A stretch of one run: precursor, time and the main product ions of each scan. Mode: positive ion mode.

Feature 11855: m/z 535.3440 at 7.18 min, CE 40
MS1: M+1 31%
73.0472 1
91.0570 1
112.8958 1
149.0448 1
167.0556 1
281.0533 1
299.0595 3
477.1637 1
477.2981 3
535.3440 100

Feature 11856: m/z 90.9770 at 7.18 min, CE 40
50.2507 14
53.0173 12
60.3761 15
65.0391 100

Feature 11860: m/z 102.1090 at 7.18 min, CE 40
58.0657 3
60.0450 3
60.0812 100
61.0846 3
74.0968 4

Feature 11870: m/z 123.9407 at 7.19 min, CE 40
81.0694 100
83.0498 83

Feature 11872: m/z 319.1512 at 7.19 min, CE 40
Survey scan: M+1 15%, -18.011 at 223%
112.8954 4
256.2650 5
257.2675 2
288.0440 3
319.1512 100

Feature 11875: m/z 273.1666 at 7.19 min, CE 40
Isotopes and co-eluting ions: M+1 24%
57.0701 3
70.0655 4
88.0760 4
96.9220 8
98.9195 2
106.0870 3
112.8951 3
114.8935 3
256.2668 3
273.1680 100

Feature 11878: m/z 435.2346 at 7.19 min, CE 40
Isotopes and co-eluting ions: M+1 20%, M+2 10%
112.8950 1
114.8930 1
209.1324 1
218.2729 1
303.0587 1
435.2327 100

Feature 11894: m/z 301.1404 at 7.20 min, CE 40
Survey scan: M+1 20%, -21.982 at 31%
68.9477 1
88.0753 3
96.9214 2
98.9185 5
114.8922 2
124.1136 1
247.7659 1
282.2694 1
301.1412 100

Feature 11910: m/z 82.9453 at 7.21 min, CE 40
53.0030 4
53.0392 3
55.0548 100
56.0501 3
56.0581 3
80.0577 2
82.9452 30

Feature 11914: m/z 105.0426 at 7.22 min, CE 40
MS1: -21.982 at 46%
70.0653 98
77.0384 28
79.0542 100
88.0756 96
95.0487 46
103.0543 70

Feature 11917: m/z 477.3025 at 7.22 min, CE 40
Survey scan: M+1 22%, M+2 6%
53.0300 3
53.0365 2
419.2611 1
477.3004 100

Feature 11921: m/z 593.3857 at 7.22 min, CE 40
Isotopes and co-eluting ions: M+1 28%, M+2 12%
65.9281 4
65.9346 2
112.8951 9
114.8937 3
213.8960 5
303.0043 3
303.0746 4
535.3505 8
580.6151 3
593.3853 100

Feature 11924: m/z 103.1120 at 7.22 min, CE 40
58.0657 4
59.0694 3
60.0448 3
60.0813 91
61.0845 100
74.0967 3
75.1001 3

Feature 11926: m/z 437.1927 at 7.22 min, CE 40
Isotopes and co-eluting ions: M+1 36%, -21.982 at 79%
112.8942 4
212.0957 3
266.2839 3
284.2930 2
303.0829 5
437.1985 100

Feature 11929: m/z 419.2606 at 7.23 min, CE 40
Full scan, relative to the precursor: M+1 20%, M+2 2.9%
418.9923 1
419.2603 100
419.4677 1

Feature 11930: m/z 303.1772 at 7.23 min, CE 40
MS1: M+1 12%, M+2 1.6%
91.0547 1
303.1771 100

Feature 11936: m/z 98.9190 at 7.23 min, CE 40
82.3527 22
98.9189 100

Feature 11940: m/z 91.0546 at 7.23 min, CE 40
55.3325 2
65.0389 20
89.1980 2
91.0546 100

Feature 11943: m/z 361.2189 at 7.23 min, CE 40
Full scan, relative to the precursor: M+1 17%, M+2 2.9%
361.2185 100
361.3845 1
361.4291 1

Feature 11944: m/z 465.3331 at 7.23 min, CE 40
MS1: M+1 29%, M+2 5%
80.0849 3
112.8953 12
114.8933 7
212.2444 9
220.8651 2
303.0536 12
320.7789 4
465.3381 100

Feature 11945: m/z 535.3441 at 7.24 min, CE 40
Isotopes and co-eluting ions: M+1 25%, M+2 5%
73.0471 1
112.8960 1
149.0453 1
167.0561 1
281.0546 1
299.0612 4
359.0293 1
450.3595 1
477.3000 3
535.3441 100

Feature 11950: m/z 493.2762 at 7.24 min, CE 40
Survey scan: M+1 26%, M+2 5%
80.9479 2
112.8950 3
114.8926 2
184.0721 4
232.9425 1
264.2686 2
303.0637 2
380.7327 2
493.2768 100

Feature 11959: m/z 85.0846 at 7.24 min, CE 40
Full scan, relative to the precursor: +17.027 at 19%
58.0657 100
69.0704 77

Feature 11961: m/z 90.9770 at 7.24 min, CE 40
51.8778 11
65.0389 100
72.6447 14

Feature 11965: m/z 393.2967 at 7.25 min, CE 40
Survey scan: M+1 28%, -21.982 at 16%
80.9475 2
96.9212 2
134.0963 19
322.2527 3
355.8987 2
393.2976 100

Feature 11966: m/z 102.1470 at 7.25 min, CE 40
58.0657 3
60.0452 3
60.0813 100
61.0846 4
74.0969 4

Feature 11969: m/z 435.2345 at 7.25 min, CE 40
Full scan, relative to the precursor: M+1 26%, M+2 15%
112.8955 1
114.8927 1
209.1348 1
210.1416 1
303.0424 1
435.2331 100

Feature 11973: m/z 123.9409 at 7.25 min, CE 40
81.0703 100
85.1382 60
93.2535 60

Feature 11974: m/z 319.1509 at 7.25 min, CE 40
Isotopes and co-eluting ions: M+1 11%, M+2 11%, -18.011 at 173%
57.0709 2
102.0910 2
165.0955 2
256.2652 5
319.1513 100

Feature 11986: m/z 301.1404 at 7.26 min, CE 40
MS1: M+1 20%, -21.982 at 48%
96.9214 3
98.9187 5
114.8927 2
135.0856 1
188.0677 1
212.8461 2
212.8849 2
245.0786 2
301.1412 100

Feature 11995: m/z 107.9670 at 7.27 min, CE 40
67.0546 100
79.0548 13
81.0705 27
93.0575 13

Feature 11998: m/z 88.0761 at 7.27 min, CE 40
55.0547 7
70.0656 15
72.0447 26
88.0763 100

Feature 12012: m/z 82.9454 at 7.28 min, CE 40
53.0029 4
53.0392 3
55.0548 100
56.0501 3
56.0585 3
82.9452 31

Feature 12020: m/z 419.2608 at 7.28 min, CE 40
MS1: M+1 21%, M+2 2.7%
418.9972 1
419.0515 1
419.2610 100

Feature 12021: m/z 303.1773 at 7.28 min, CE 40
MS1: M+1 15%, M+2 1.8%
91.0545 1
112.8958 1
303.1772 100

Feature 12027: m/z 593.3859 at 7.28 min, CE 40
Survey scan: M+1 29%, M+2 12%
65.9278 5
65.9348 2
112.8954 12
114.8933 5
139.9154 3
405.3302 3
458.8562 3
493.0321 2
535.3409 8
593.3857 100

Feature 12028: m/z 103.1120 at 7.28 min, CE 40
58.0657 3
60.0448 3
60.0813 100
61.0846 98
75.1002 3

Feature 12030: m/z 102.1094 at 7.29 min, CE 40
58.0655 2
60.0452 3
60.0813 100
61.0845 3
74.0968 4

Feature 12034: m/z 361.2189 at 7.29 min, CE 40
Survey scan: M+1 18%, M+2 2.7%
361.2188 100
361.3871 1
361.4331 1

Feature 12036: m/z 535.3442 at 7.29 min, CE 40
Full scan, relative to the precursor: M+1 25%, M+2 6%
73.0471 1
112.8951 2
114.8930 1
149.0450 1
281.0527 1
299.0634 3
303.0391 1
450.3611 1
477.2992 3
535.3442 100

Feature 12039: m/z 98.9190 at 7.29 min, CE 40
58.0291 21
81.0705 21
98.9196 100

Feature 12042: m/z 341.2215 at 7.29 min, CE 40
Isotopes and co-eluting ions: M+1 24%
80.9484 6
112.8965 11
139.9152 7
187.0861 24
215.0820 8
241.0965 30
256.1202 12
299.1744 100
300.1784 16
341.2169 39

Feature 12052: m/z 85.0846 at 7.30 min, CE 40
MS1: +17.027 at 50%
58.0654 92
69.0702 100

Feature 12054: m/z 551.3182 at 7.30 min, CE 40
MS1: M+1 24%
78.9936 4
112.8957 17
114.8934 12
139.9152 4
156.1509 4
214.8595 5
303.0584 9
343.0493 4
551.3233 100

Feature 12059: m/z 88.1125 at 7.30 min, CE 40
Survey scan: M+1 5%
53.0029 1
55.0549 1
70.0654 2
72.0449 4
88.1123 100

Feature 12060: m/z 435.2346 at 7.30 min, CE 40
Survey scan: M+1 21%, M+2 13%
80.9481 1
98.9171 1
112.8956 3
114.8930 1
204.0744 1
209.1357 1
210.1370 1
300.1364 1
435.2331 100

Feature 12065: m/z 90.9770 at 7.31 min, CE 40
61.9377 15
65.0391 100

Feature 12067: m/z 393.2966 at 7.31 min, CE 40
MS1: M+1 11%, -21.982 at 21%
80.0918 2
112.8956 3
114.8937 3
134.0964 20
149.0238 2
322.2549 4
393.2973 100

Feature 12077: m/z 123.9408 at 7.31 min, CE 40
76.1570 66
78.6334 82
81.0705 100
118.5341 88

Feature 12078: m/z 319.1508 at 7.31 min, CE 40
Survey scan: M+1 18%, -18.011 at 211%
82.9448 2
92.0005 2
112.8951 5
198.0215 2
303.0181 2
319.1514 100

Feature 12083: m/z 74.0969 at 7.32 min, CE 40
56.0500 10
56.9634 2
71.3090 1
74.0968 100

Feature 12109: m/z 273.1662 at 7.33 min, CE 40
70.0659 3
88.0765 4
96.9223 7
98.9192 4
106.0864 2
112.8955 4
114.8935 4
139.9144 2
256.2630 3
273.1676 100

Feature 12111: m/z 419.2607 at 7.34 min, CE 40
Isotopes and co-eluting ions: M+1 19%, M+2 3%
418.9927 1
419.2606 100
419.4680 1

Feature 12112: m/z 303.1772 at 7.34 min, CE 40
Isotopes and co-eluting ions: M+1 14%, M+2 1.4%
112.8962 1
303.1771 100

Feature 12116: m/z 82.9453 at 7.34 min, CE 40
53.0029 5
53.0395 4
55.0548 100
56.0499 2
82.9453 39

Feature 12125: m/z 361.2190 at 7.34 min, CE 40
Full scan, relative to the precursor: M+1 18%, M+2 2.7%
361.2187 100
361.3870 1
361.4294 1

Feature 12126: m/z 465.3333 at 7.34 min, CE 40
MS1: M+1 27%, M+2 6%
62.0504 3
112.8956 24
114.8922 13
212.2497 11
228.1161 3
303.0059 6
303.0881 9
465.3374 100

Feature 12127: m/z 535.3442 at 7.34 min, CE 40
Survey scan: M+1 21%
73.0469 1
112.8955 2
114.8930 1
149.0429 1
167.0557 1
281.0500 1
299.0619 3
303.0663 1
477.3033 3
535.3441 100

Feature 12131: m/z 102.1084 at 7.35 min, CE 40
58.0656 2
60.0451 3
60.0813 100
61.0845 3
74.0968 4

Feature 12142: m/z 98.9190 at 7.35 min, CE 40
58.0659 20
98.9191 100

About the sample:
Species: Homo sapiens
MS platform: Thermo Orbitrap Exploris 120
Preparation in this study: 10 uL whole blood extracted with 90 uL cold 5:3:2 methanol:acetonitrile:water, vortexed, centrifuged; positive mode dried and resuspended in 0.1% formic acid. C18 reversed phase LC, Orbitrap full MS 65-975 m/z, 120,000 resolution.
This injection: material: whole blood; method: positive ion mode, C18; chromatography: Reversed phase; ACQUITY UPLC BEH C18 (100 x 2.1mm,1.7um)
Dataset: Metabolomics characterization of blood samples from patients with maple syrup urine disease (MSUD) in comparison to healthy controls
